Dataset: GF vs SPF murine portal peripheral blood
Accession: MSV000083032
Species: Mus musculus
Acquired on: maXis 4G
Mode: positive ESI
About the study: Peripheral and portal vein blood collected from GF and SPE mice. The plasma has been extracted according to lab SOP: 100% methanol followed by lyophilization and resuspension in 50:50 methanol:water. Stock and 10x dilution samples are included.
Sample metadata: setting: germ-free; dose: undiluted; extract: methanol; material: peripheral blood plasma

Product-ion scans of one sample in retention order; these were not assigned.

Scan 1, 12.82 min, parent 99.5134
84.000 23, 88.005 49, 88.059 3, 89.005 28, 97.009 100, 97.118 9, 98.007 56

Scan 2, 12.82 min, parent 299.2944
93.069 8, 97.108 14, 115.962 9, 117.094 13, 153.123 8, 169.123 7, 181.157 6, 197.117 7, 241.178 7, 243.245 9, 246.039 9, 251.898 9, 257.250 8, 299.296 100

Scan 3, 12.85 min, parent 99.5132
78.999 22, 79.996 15, 83.998 20, 87.959 10, 88.009 18, 89.005 36, 97.011 100, 98.008 42

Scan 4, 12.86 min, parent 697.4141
80.950 4, 123.082 5, 137.061 4, 170.093 4, 184.073 32, 214.071 4, 264.267 12, 267.120 6, 283.036 4, 307.157 3, 315.145 3, 326.163 3, 695.609 3, 697.411 100

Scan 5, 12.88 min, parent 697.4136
113.058 6, 124.998 5, 126.029 6, 184.076 40, 190.903 5, 252.962 4, 264.271 5, 315.191 4, 366.166 4, 369.351 5, 386.178 4, 682.554 5, 695.397 5, 697.415 100

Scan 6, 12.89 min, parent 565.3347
141.983 3, 181.160 3, 281.298 4, 282.280 26, 299.300 3, 309.322 5, 310.312 23, 327.338 5, 488.938 3, 493.244 3, 563.259 3, 563.392 4, 563.416 5, 565.334 100

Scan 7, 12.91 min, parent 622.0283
227.927 3, 245.936 3, 252.270 3, 264.269 27, 265.270 6, 267.941 3, 339.295 4, 540.009 7, 603.564 3, 604.602 20, 605.609 5, 619.612 4, 620.394 5, 622.027 100

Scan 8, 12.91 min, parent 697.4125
119.087 3, 123.043 4, 131.074 3, 175.144 3, 184.075 30, 359.164 4, 438.189 3, 520.504 3, 555.488 4, 675.602 3, 694.605 5, 695.472 3, 695.643 3, 697.414 100

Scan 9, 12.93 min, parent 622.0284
245.938 7, 250.251 3, 252.269 5, 264.269 29, 331.953 5, 339.291 3, 455.981 3, 540.006 9, 558.013 3, 604.601 14, 605.568 4, 605.605 5, 619.394 4, 622.027 100

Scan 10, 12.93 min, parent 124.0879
83.067 4, 84.945 5, 112.951 2, 115.965 9, 116.971 10, 124.088 100

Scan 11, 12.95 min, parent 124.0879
83.064 7, 84.943 1, 86.940 3, 98.951 3, 102.963 4, 107.063 6, 108.892 1, 112.955 4, 115.965 19, 116.973 21, 117.946 3, 118.970 3, 124.087 100

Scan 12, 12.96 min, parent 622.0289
184.074 4, 210.923 3, 227.927 5, 243.945 3, 264.270 11, 265.276 4, 267.955 3, 282.278 7, 339.294 7, 477.989 4, 540.001 7, 604.604 10, 619.406 4, 622.028 100

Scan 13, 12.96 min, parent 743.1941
147.067 17, 149.046 31, 167.057 26, 184.074 15, 239.094 36, 281.053 33, 299.061 100, 300.063 30, 355.068 16, 359.027 29, 429.087 19, 430.086 19, 503.106 24, 741.434 45

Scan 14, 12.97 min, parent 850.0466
184.074 100, 185.074 5, 317.934 7, 319.937 5, 339.169 6, 339.932 6, 344.940 5, 447.122 6, 563.965 10, 675.968 11, 808.003 100, 809.000 12, 810.001 6, 850.042 17

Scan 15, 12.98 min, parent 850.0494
125.003 7, 184.074 100, 185.075 7, 227.924 8, 230.928 9, 245.938 11, 355.073 7, 564.980 7, 675.984 17, 808.000 85, 809.026 12, 810.018 7, 847.408 7, 850.052 9

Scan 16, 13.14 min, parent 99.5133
76.934 1, 79.001 11, 79.999 4, 83.998 2, 88.005 50, 88.089 2, 89.003 27, 91.001 1, 93.004 3, 94.002 1, 94.095 2, 97.011 100, 98.008 28

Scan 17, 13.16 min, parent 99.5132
79.000 18, 79.995 5, 83.999 4, 84.999 3, 88.006 60, 88.907 1, 89.003 18, 91.007 1, 93.003 2, 94.000 2, 97.011 100, 97.072 2, 98.007 37

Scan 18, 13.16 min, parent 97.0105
85.008 9, 88.006 35, 97.010 100

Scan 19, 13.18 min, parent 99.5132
75.949 3, 79.000 21, 79.998 5, 83.999 8, 84.946 1, 88.005 62, 89.003 22, 90.005 2, 93.003 1, 96.965 2, 97.010 100, 98.008 48

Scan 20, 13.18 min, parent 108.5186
88.005 19, 96.011 9, 97.012 15, 98.015 100, 106.013 25

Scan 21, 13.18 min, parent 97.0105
88.005 36, 97.010 100

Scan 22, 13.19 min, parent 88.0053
74.999 73, 77.501 100, 79.002 40

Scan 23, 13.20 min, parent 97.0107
85.008 9, 88.006 51, 89.002 20, 97.010 100

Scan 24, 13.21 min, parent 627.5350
81.071 15, 85.104 8, 105.072 6, 117.069 11, 123.117 12, 184.076 9, 203.175 11, 269.224 8, 341.315 9, 379.714 6, 548.157 7, 560.633 8, 625.355 8, 627.536 100

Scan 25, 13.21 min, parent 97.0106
79.002 25, 88.006 100, 93.005 17, 94.010 14, 97.012 91

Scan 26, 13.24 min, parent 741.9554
121.031 9, 126.056 26, 138.054 23, 144.066 24, 167.034 14, 184.075 17, 186.076 39, 204.088 51, 252.267 20, 264.269 100, 265.269 16, 282.282 20, 290.085 41, 630.616 24

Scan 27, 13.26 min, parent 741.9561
126.057 32, 138.056 19, 144.065 36, 168.067 18, 184.077 13, 186.075 25, 197.047 14, 204.086 63, 205.096 15, 264.268 100, 265.272 28, 282.277 17, 290.087 31, 630.615 38

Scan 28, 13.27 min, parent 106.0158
89.002 17, 94.013 6, 95.949 6, 98.008 100

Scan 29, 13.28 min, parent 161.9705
100.955 19, 103.949 18, 114.957 49, 115.964 26, 117.977 18, 118.967 100, 120.972 22, 132.965 33, 133.976 53, 135.991 15, 143.969 26, 150.979 19, 151.987 21, 161.971 37

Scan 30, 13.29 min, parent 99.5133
76.934 2, 79.000 14, 79.998 9, 83.998 4, 84.996 4, 88.005 80, 89.003 31, 93.002 3, 94.003 1, 97.010 100, 98.008 48

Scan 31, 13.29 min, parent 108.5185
77.998 4, 78.999 12, 80.943 3, 85.007 5, 87.007 13, 88.004 13, 88.937 4, 89.008 10, 97.010 11, 98.014 100, 98.952 4, 105.017 3, 106.016 6, 106.976 2

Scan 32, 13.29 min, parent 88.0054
78.999 100, 84.003 37, 85.011 29, 88.005 76

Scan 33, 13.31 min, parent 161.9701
102.952 29, 114.958 23, 117.960 18, 117.979 14, 118.968 100, 120.970 13, 122.957 13, 130.963 15, 133.974 45, 137.967 12, 142.964 12, 143.966 18, 150.956 27, 161.966 33

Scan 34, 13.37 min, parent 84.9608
84.938 11, 84.960 100

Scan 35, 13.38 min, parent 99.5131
78.000 15, 78.999 17, 79.998 11, 81.938 3, 82.998 5, 83.936 3, 83.999 5, 87.005 46, 88.005 45, 89.003 23, 90.003 3, 96.010 42, 97.010 100, 98.008 25

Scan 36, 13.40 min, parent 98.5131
77.001 5, 77.999 23, 79.000 14, 82.997 3, 87.006 96, 87.031 2, 88.005 44, 88.954 2, 96.010 100, 97.010 75

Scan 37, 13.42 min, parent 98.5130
78.000 34, 79.001 2, 79.020 2, 82.996 5, 83.996 2, 86.009 13, 87.005 100, 88.005 12, 88.034 3, 89.942 2, 93.002 3, 95.031 2, 96.010 76, 97.011 26

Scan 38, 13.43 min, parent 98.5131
76.946 1, 77.015 1, 78.000 18, 78.998 4, 86.007 3, 87.005 100, 88.005 13, 89.001 1, 89.968 1, 90.950 2, 94.009 1, 95.013 6, 96.010 84, 97.010 27

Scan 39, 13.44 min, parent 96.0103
77.999 20, 81.036 22, 83.993 15, 86.006 17, 87.004 100, 88.950 6, 92.999 30, 96.011 59

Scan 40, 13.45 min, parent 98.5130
77.003 3, 77.999 14, 78.998 2, 82.997 4, 86.008 4, 87.005 100, 88.005 9, 88.023 3, 89.965 2, 90.950 3, 93.003 1, 95.015 1, 96.010 65, 97.011 14

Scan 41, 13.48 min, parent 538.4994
110.976 28, 215.787 32, 217.815 20, 230.887 22, 294.971 27, 339.986 24, 386.476 22, 390.289 22, 395.485 23, 475.249 23, 475.289 25, 496.018 22, 498.494 100, 507.498 72

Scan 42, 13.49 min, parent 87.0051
77.003 21, 77.998 22, 82.001 4, 82.982 3, 84.015 14, 84.959 2, 85.007 8, 87.005 100

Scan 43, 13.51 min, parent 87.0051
77.006 50, 84.016 23, 87.004 100

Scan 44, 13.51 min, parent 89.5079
78.000 17, 79.000 1, 81.938 1, 82.997 6, 86.008 6, 87.005 100, 88.005 3

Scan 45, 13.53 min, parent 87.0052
77.003 88, 78.000 40, 82.000 100, 83.024 14, 84.016 79, 85.008 41, 87.006 69

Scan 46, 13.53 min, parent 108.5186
77.002 3, 78.000 19, 81.940 2, 82.998 5, 86.008 13, 87.005 100, 90.948 1, 95.012 7, 96.010 56, 97.954 1, 98.016 4, 99.949 5, 104.018 1, 105.016 6

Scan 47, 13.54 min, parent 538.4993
95.007 24, 121.029 16, 215.798 16, 250.935 16, 282.885 15, 289.964 20, 341.933 20, 347.330 15, 377.298 15, 470.289 17, 498.493 100, 507.497 85, 516.501 23, 519.006 20

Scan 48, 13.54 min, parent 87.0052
75.012 36, 77.002 74, 78.004 30, 82.003 58, 84.017 51, 84.960 9, 85.009 100, 87.004 69

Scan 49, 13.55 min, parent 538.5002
95.012 13, 143.002 12, 174.911 13, 266.896 16, 372.272 14, 462.230 14, 472.776 14, 475.742 16, 487.755 19, 489.687 14, 498.493 97, 498.684 22, 499.493 18, 507.494 100

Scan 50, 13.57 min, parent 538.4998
188.922 17, 203.867 10, 395.487 10, 438.784 10, 469.748 11, 475.260 9, 486.746 11, 498.489 100, 498.990 9, 507.500 81, 507.985 11, 514.246 9, 519.004 11, 526.999 9

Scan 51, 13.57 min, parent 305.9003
113.872 16, 149.944 15, 179.879 27, 197.900 24, 217.862 30, 220.901 18, 226.891 23, 235.868 37, 253.884 100, 255.879 14, 258.876 17, 281.883 43, 282.881 23, 287.241 19

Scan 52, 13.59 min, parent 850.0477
230.888 8, 236.958 9, 523.940 6, 615.815 5, 675.987 10, 693.981 8, 698.049 5, 722.727 5, 723.571 8, 730.598 8, 808.001 100, 809.003 30, 810.001 5, 850.049 34

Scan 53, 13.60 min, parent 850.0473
222.946 6, 225.933 6, 245.939 10, 248.918 12, 299.920 8, 365.834 8, 489.676 6, 543.956 7, 675.992 7, 789.590 6, 808.001 100, 809.005 20, 810.006 6, 850.053 24

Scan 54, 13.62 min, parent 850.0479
236.961 7, 245.936 8, 246.920 10, 248.918 8, 249.898 6, 282.879 5, 491.110 5, 563.977 8, 599.760 5, 675.980 6, 776.378 5, 807.997 100, 809.007 9, 850.041 19

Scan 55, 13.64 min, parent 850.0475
182.971 5, 236.961 4, 243.947 5, 245.937 4, 346.190 4, 365.234 5, 611.932 4, 675.981 21, 711.714 4, 712.693 4, 744.150 5, 807.997 100, 809.002 12, 850.040 15

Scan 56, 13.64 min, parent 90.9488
77.998 5, 79.000 15, 79.019 26, 82.996 6, 86.004 6, 86.018 14, 87.005 57, 87.957 5, 88.006 100, 88.023 42, 89.003 18

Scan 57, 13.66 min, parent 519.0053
145.963 16, 221.136 17, 229.924 19, 243.946 20, 285.884 16, 395.485 28, 416.174 16, 416.996 26, 426.748 16, 448.257 23, 449.766 16, 467.296 18, 498.493 100, 507.495 77

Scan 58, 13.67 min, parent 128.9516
86.959 4, 88.908 4, 88.954 10, 88.966 5, 89.977 3, 100.934 3, 100.991 6, 117.018 4, 117.034 4, 118.939 4, 118.968 11, 119.014 6, 126.042 5, 128.951 100

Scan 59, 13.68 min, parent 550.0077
115.962 51, 117.958 13, 119.955 10, 133.970 23, 229.921 11, 470.983 22, 519.006 10, 526.488 12, 526.996 100, 527.491 29, 527.994 27, 528.981 12, 536.992 23, 538.497 12

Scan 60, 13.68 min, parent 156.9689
84.960 37, 90.948 23, 113.965 34, 115.960 33, 117.936 47, 126.959 56, 128.952 100, 129.980 24, 133.949 32, 135.944 35, 142.966 19, 144.965 17, 146.961 65, 153.953 43
